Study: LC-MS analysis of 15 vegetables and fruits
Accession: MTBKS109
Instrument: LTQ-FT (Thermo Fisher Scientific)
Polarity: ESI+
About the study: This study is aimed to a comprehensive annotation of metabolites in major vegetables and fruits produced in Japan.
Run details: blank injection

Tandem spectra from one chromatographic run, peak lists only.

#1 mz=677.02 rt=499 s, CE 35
m_z = np.array([394.85,398.27,630.73,641.95,651.87,658.27,662.69])
rel_int = np.array([92,28,39,100,24,37,21])

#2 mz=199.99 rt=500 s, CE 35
m_z = np.array([158.86,181.92])
rel_int = np.array([100,9])

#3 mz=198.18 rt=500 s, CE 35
m_z = np.array([66.90,68.93,70.87,71.88,78.88,80.91,82.84,84.96,85.93,92.98,94.94,96.39,97.01,99.91,106.89,108.95,110.97,113.93,120.93,124.91,128.04,134.95,139.05,156.31,156.96,163.06,180.11,181.12])
rel_int = np.array([12,60,14,27,23,65,100,11,22,36,45,17,93,29,68,20,67,32,56,23,43,15,13,13,17,22,30,12])

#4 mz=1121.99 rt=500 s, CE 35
m_z = np.array([665.97,778.09,878.01,890.07,891.21,970.04,990.05,990.95,1122.07])
rel_int = np.array([5,14,26,27,4,7,100,27,51])

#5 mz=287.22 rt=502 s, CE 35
m_z = np.array([110.93,122.96,124.98,129.03,145.10,148.96,156.74,163.04,177.17,187.17,188.94,191.34,199.06,205.36,213.23,216.99,222.99,224.78,228.07,231.03,245.23,245.99,254.87,259.13,266.99,269.21,270.14,271.28])
rel_int = np.array([11,13,13,7,20,25,8,37,21,10,9,9,51,11,11,11,7,16,6,12,15,20,18,14,11,100,11,13])

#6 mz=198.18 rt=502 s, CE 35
m_z = np.array([66.79,68.89,70.87,71.89,78.96,80.89,82.88,85.94,92.90,94.89,96.17,96.96,99.79,104.93,106.09,106.92,108.94,110.98,113.94,120.90,125.00,128.02,135.04,141.97,155.97,156.86,163.16,180.04])
rel_int = np.array([20,54,22,18,20,58,100,19,46,39,16,90,45,12,15,54,15,43,21,56,17,21,15,10,11,16,18,33])

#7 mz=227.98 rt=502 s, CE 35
m_z = np.array([186.85])
rel_int = np.array([100])

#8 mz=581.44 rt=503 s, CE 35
m_z = np.array([175.07,213.16,248.98,270.97,284.85,313.85,314.51,315.13,361.11,381.50,399.60,480.60,493.13,512.84,535.62,553.07,560.67,562.82,563.83,564.57,581.07])
rel_int = np.array([13,16,12,26,10,12,11,27,12,6,27,6,9,7,33,21,15,55,100,8,9])

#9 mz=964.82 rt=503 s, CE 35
m_z = np.array([711.23,802.05,906.24,946.74])
rel_int = np.array([100,41,42,68])

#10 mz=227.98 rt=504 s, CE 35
m_z = np.array([186.81])
rel_int = np.array([100])

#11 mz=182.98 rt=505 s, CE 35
m_z = np.array([141.78])
rel_int = np.array([100])

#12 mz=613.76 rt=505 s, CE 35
m_z = np.array([237.25,257.02,260.42,265.46,281.03,307.29,308.50,309.84,349.19,355.39,392.29,441.56,455.18,534.71,572.46,576.40,577.15,594.22,595.82,596.47,613.81])
rel_int = np.array([19,31,31,8,17,100,13,42,15,19,14,25,48,29,7,7,18,9,37,23,17])

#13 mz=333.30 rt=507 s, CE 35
m_z = np.array([98.94,116.85,124.98,134.95,138.89,140.93,175.02,193.06,198.42,199.34,215.09,226.96,256.95,261.23,275.25,277.46,287.13,287.93,291.28,291.91,305.12,315.10,318.17])
rel_int = np.array([4,39,9,5,27,19,19,100,27,4,5,17,23,8,6,6,20,5,5,7,17,52,6])

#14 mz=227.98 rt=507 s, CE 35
m_z = np.array([186.81,209.99])
rel_int = np.array([100,7])

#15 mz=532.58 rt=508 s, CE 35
m_z = np.array([282.22,303.35,307.93,309.22,459.18,469.32,475.97,477.32,487.39,508.44,514.23,515.33,532.70])
rel_int = np.array([100,5,12,6,6,8,12,7,14,11,9,24,28])

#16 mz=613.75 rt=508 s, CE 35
m_z = np.array([195.24,220.95,223.00,267.27,299.22,304.30,305.32,306.29,307.23,308.19,348.96,356.21,357.30,371.13,397.14,409.41,415.36,455.00,464.13,472.96,507.25,541.71,556.51,571.97,572.62,596.10,613.38])
rel_int = np.array([10,12,6,27,16,17,66,16,100,42,8,14,13,35,21,8,11,36,39,11,13,29,12,18,21,26,23])

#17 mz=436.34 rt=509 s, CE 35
m_z = np.array([390.34,390.96])
rel_int = np.array([6,100])

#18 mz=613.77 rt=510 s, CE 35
m_z = np.array([177.02,203.05,305.46,306.79,307.51,308.35,349.48,371.26,397.19,415.10,444.90,453.25,487.58,534.73,566.63,568.40,571.05,572.07,572.69,578.04,596.46,598.36])
rel_int = np.array([14,12,61,100,4,22,16,19,18,48,8,6,23,14,28,28,21,14,7,12,60,30])

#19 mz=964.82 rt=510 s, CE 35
m_z = np.array([641.60,947.12])
rel_int = np.array([100,45])

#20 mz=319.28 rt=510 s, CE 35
m_z = np.array([96.91,102.74,110.90,116.93,120.95,139.33,160.88,179.00,191.08,193.84,198.93,213.33,234.83,237.21,257.01,259.30,261.07,273.41,274.80,277.76,281.10,283.64,288.18,301.07,303.65])
rel_int = np.array([4,8,6,15,8,4,15,100,5,8,16,7,5,20,13,8,12,6,10,31,5,9,8,70,12])

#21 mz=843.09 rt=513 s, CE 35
m_z = np.array([309.18,387.28,488.07,593.36,642.36,714.80,743.56,772.49,785.47,824.92,842.70])
rel_int = np.array([52,100,54,54,59,91,66,52,76,40,34])

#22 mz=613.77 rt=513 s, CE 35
m_z = np.array([204.74,234.97,242.92,265.29,303.85,306.29,307.32,308.30,327.22,349.25,369.24,396.97,415.06,454.92,471.08,567.70,574.87,589.52,602.53])
rel_int = np.array([5,7,6,10,4,100,38,5,22,9,12,23,7,48,7,28,5,13,10])

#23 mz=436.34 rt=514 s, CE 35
m_z = np.array([390.96])
rel_int = np.array([100])

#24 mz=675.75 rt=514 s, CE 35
m_z = np.array([410.79,543.49,547.82,549.40,595.58,604.04,617.49,629.55,630.78,639.63,640.53,657.82,675.85])
rel_int = np.array([100,28,20,19,22,19,20,20,31,16,60,36,80])

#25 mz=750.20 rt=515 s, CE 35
m_z = np.array([437.06,469.70,513.25,537.05,556.09,708.45,713.72,750.52])
rel_int = np.array([83,99,45,53,91,96,91,100])

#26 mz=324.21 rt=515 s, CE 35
m_z = np.array([268.13,269.20])
rel_int = np.array([30,100])

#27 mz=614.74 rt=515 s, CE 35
m_z = np.array([174.97,227.37,251.18,307.42,308.41,310.43,323.28,391.73,398.27,415.90,429.32,435.79,569.23,574.53,584.96,596.58,597.30,614.51])
rel_int = np.array([6,5,7,100,21,6,15,5,13,5,6,13,8,8,6,15,22,6])

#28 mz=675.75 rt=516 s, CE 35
m_z = np.array([289.17,322.48,367.22,393.04,441.32,601.68,629.99,639.37,658.62])
rel_int = np.array([49,95,21,52,15,18,40,17,100])

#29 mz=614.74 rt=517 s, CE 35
m_z = np.array([198.55,205.19,236.99,265.13,283.34,285.50,305.27,307.28,310.31,323.28,356.24,411.09,416.10,455.30,486.45,509.46,557.59,570.00,591.62,595.30,597.21,598.86,599.76,605.28,606.33,614.89])
rel_int = np.array([6,17,11,8,20,12,16,100,18,10,18,26,13,21,28,11,8,13,26,74,57,13,8,10,10,19])

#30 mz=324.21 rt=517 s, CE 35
m_z = np.array([213.00,268.11,269.12])
rel_int = np.array([4,28,100])
